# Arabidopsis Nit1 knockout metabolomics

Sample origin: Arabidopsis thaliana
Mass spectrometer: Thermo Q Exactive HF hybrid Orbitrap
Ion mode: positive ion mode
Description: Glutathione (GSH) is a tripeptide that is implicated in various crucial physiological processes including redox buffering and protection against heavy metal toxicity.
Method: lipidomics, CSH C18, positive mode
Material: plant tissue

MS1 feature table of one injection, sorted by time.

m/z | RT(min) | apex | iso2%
187.0618 | 3.73 | 9.0e5 | -
814.5598 | 3.73 | 8.1e5 | -
885.4777 | 3.73 | 7.6e5 | -
475.3789 | 3.73 | 7.3e5 | -
782.5352 | 3.73 | 6.0e5 | -
474.4310 | 3.73 | 5.7e5 | -
940.6005 | 3.73 | 4.7e6 | 20
863.4963 | 3.73 | 3.5e6 | 20
236.1678 | 3.73 | 2.0e6 | -
798.5651 | 3.73 | 9.1e5 | -
505.4005 | 3.73 | 8.5e5 | -
242.1209 | 3.73 | 6.0e5 | -
1116.6673 | 3.73 | 5.1e5 | -
730.5029 | 3.74 | 1.9e6 | -
776.5233 | 3.74 | 1.1e6 | -
806.5360 | 3.74 | 9.5e5 | -
810.5628 | 3.74 | 8.4e5 | -
550.4167 | 3.74 | 7.4e5 | -
812.5806 | 3.74 | 6.7e5 | -
403.3001 | 3.75 | 6.2e5 | -
857.5189 | 3.75 | 3.4e6 | -
816.5389 | 3.75 | 9.5e5 | -
533.4141 | 3.75 | 9.0e5 | -
206.0895 | 3.75 | 7.3e5 | -
137.8536 | 3.75 | 5.9e5 | -
459.3623 | 3.75 | 5.4e5 | -
345.2579 | 3.75 | 4.9e5 | -
767.4710 | 3.76 | 4.2e6 | -
772.5498 | 3.76 | 3.1e6 | -
389.1348 | 3.76 | 2.5e6 | -
879.5011 | 3.76 | 2.5e6 | 13
409.3293 | 3.76 | 2.1e6 | -
860.6017 | 3.76 | 1.7e6 | 14
404.3739 | 3.76 | 1.3e6 | -
387.3473 | 3.76 | 1.3e6 | -
726.5080 | 3.76 | 1.3e6 | -
613.4267 | 3.76 | 1.3e6 | -
667.4324 | 3.76 | 1.2e6 | -
567.4207 | 3.76 | 1.2e6 | -
784.5129 | 3.76 | 8.7e5 | -
519.4053 | 3.76 | 7.9e5 | -
714.5073 | 3.76 | 7.6e5 | -
684.4305 | 3.76 | 6.4e5 | -
646.4444 | 3.76 | 5.4e5 | -
306.2794 | 3.77 | 1.2e6 | -
722.5128 | 3.77 | 5.0e5 | -
337.2741 | 3.78 | 1.6e6 | -
820.5231 | 3.78 | 1.2e6 | 24
383.3676 | 3.78 | 4.7e6 | 5
580.4580 | 3.78 | 4.1e6 | 8
808.5503 | 3.78 | 3.5e6 | -
585.4122 | 3.78 | 3.1e6 | 10
404.7783 | 3.78 | 1.5e6 | -
1147.8377 | 3.78 | 1.1e6 | 16
734.4987 | 3.78 | 5.4e5 | -
559.4365 | 3.79 | 2.3e6 | 7
506.4211 | 3.79 | 1.5e6 | -
766.5481 | 3.79 | 1.2e6 | -
559.4721 | 3.80 | 7.0e5 | -
759.4451 | 3.80 | 6.7e5 | -
782.4978 | 3.81 | 1.5e6 | -
156.1133 | 3.81 | 9.0e5 | -
770.5338 | 3.81 | 7.1e5 | -
413.2666 | 3.81 | 1.1e6 | -
715.4316 | 3.81 | 9.8e5 | -
325.2208 | 3.81 | 5.6e5 | -
464.3738 | 3.82 | 3.9e6 | 8
441.2979 | 3.82 | 3.6e6 | 6
301.1411 | 3.82 | 2.2e6 | -
216.0947 | 3.82 | 8.3e5 | -
774.5051 | 3.83 | 4.0e6 | 13
597.4132 | 3.83 | 1.3e6 | 11
710.4769 | 3.83 | 4.6e6 | -
592.4577 | 3.83 | 1.7e6 | -
804.5394 | 3.83 | 1.1e6 | -
395.3676 | 3.83 | 1.0e6 | -
884.5555 | 3.83 | 8.2e5 | -
188.1274 | 3.83 | 7.5e5 | -
949.5290 | 3.83 | 6.1e5 | -
463.3536 | 3.83 | 5.2e5 | -
214.1056 | 3.83 | 5.0e5 | -
587.4675 | 3.84 | 4.4e6 | -
956.6314 | 3.84 | 8.7e5 | -
200.0739 | 3.84 | 7.3e5 | -
816.5766 | 3.84 | 6.9e5 | -
214.0777 | 3.85 | 1.4e6 | -
830.5545 | 3.85 | 5.9e5 | -
832.5241 | 3.85 | 5.8e5 | -
826.5968 | 3.86 | 1.6e6 | -
309.2425 | 3.86 | 1.9e6 | -
131.0854 | 3.86 | 9.9e5 | -
353.2686 | 3.88 | 1.8e6 | -
469.2796 | 3.88 | 1.8e6 | -
753.3054 | 3.88 | 1.5e6 | -
729.4921 | 3.88 | 5.4e6 | -
146.3599 | 3.88 | 4.6e6 | -
602.4762 | 3.88 | 4.2e6 | -
146.3636 | 3.88 | 3.7e6 | -
191.6360 | 3.88 | 2.9e6 | -
764.9230 | 3.88 | 2.8e6 | -
764.1619 | 3.88 | 2.7e6 | -
233.1901 | 3.88 | 2.6e6 | -
475.3419 | 3.88 | 2.5e6 | -
337.2741 | 3.88 | 2.4e6 | -
304.2135 | 3.88 | 2.1e6 | -
834.6130 | 3.88 | 2.1e6 | -
146.6109 | 3.88 | 2.0e6 | -
305.2112 | 3.88 | 1.9e6 | -
597.4873 | 3.88 | 1.8e6 | -
515.3737 | 3.88 | 1.8e6 | -
146.6144 | 3.88 | 1.8e6 | -
215.1793 | 3.88 | 1.7e6 | -
333.2424 | 3.88 | 1.7e6 | -
128.0620 | 3.88 | 1.5e6 | -
461.3261 | 3.88 | 1.5e6 | -
489.3570 | 3.88 | 1.3e6 | -
129.0699 | 3.88 | 5.4e5 | -
215.0878 | 3.90 | 7.2e5 | -
184.0734 | 3.91 | 2.7e6 | -
800.5212 | 3.91 | 2.2e6 | -
238.9079 | 3.93 | 4.3e6 | -
775.5369 | 3.93 | 3.0e6 | -
153.3679 | 3.93 | 1.3e6 | -
153.3715 | 3.93 | 7.0e5 | -
595.4746 | 3.94 | 4.9e6 | -
214.0779 | 3.95 | 8.2e5 | -
826.5956 | 3.95 | 4.7e6 | -
710.4767 | 3.95 | 3.4e6 | -
822.5657 | 3.95 | 3.1e6 | -
664.4927 | 3.95 | 1.3e6 | -
757.5261 | 3.95 | 1.2e6 | -
937.5869 | 3.95 | 7.0e5 | -
982.6473 | 3.96 | 3.8e6 | -
411.7858 | 3.96 | 1.8e6 | -
413.8018 | 3.96 | 1.7e6 | -
830.5560 | 3.96 | 8.3e5 | -
359.3162 | 3.96 | 7.0e5 | -
208.6313 | 3.97 | 1.8e6 | -
591.4990 | 3.97 | 1.5e6 | -
792.5252 | 3.97 | 1.2e6 | -
208.6376 | 3.97 | 1.1e6 | -
839.4951 | 3.97 | 9.5e5 | -
808.5493 | 3.97 | 9.4e5 | -
630.5100 | 3.97 | 6.7e5 | -
752.5314 | 3.97 | 5.1e6 | -
208.8821 | 3.97 | 9.1e5 | -
467.3528 | 3.97 | 7.3e5 | -
787.5232 | 3.98 | 1.1e6 | -
445.3679 | 3.98 | 1.1e6 | -
142.8654 | 3.99 | 2.3e6 | -
190.1303 | 3.99 | 2.3e6 | -
142.8690 | 3.99 | 1.6e6 | -
190.3755 | 3.99 | 1.5e6 | -
415.2248 | 3.99 | 1.3e6 | -
190.3810 | 3.99 | 1.1e6 | -
465.2619 | 3.99 | 7.9e5 | -
143.1197 | 3.99 | 6.2e5 | -
185.8733 | 3.99 | 5.4e5 | -
507.2722 | 3.99 | 5.2e5 | -
190.1247 | 3.99 | 3.3e6 | -
143.1162 | 3.99 | 9.5e5 | -
214.1004 | 3.99 | 8.4e5 | -
185.8682 | 3.99 | 7.8e5 | -
424.7939 | 4.01 | 4.4e6 | -
433.3315 | 4.01 | 1.2e6 | -
311.2587 | 4.01 | 9.3e5 | -
725.4759 | 4.01 | 6.9e5 | -
765.4717 | 4.01 | 3.0e6 | -
341.3054 | 4.01 | 1.4e6 | -
537.4156 | 4.01 | 1.2e6 | -
714.5154 | 4.01 | 1.0e6 | -
212.6323 | 4.01 | 7.5e5 | -
611.4683 | 4.01 | 7.3e5 | -
212.6386 | 4.01 | 5.1e5 | -
143.3727 | 4.01 | 5.1e5 | -
366.3734 | 4.02 | 3.0e6 | -
764.0175 | 4.02 | 1.8e6 | -
184.1196 | 4.02 | 1.1e6 | -
429.3735 | 4.02 | 1.0e6 | -
184.1248 | 4.02 | 6.7e5 | -
392.7783 | 4.03 | 3.6e6 | -
772.5493 | 4.03 | 2.1e6 | -
304.2120 | 4.03 | 6.3e5 | -
942.6154 | 4.04 | 1.9e6 | 18
816.5394 | 4.04 | 4.9e5 | -
734.5216 | 4.04 | 3.9e6 | -
806.5381 | 4.04 | 7.4e5 | -
859.5344 | 4.05 | 1.1e6 | -
854.6280 | 4.05 | 5.3e5 | -
876.5611 | 4.06 | 2.8e6 | 21
599.5041 | 4.06 | 2.8e6 | 10
855.5002 | 4.06 | 2.0e6 | -
947.5714 | 4.06 | 9.4e5 | -
802.5962 | 4.06 | 8.0e5 | -
350.2545 | 4.06 | 6.4e5 | -
182.1275 | 4.06 | 5.3e5 | -
820.5498 | 4.06 | 3.9e6 | -
780.5517 | 4.06 | 3.5e6 | -
324.2173 | 4.06 | 3.3e6 | -
959.5714 | 4.06 | 3.0e6 | 18
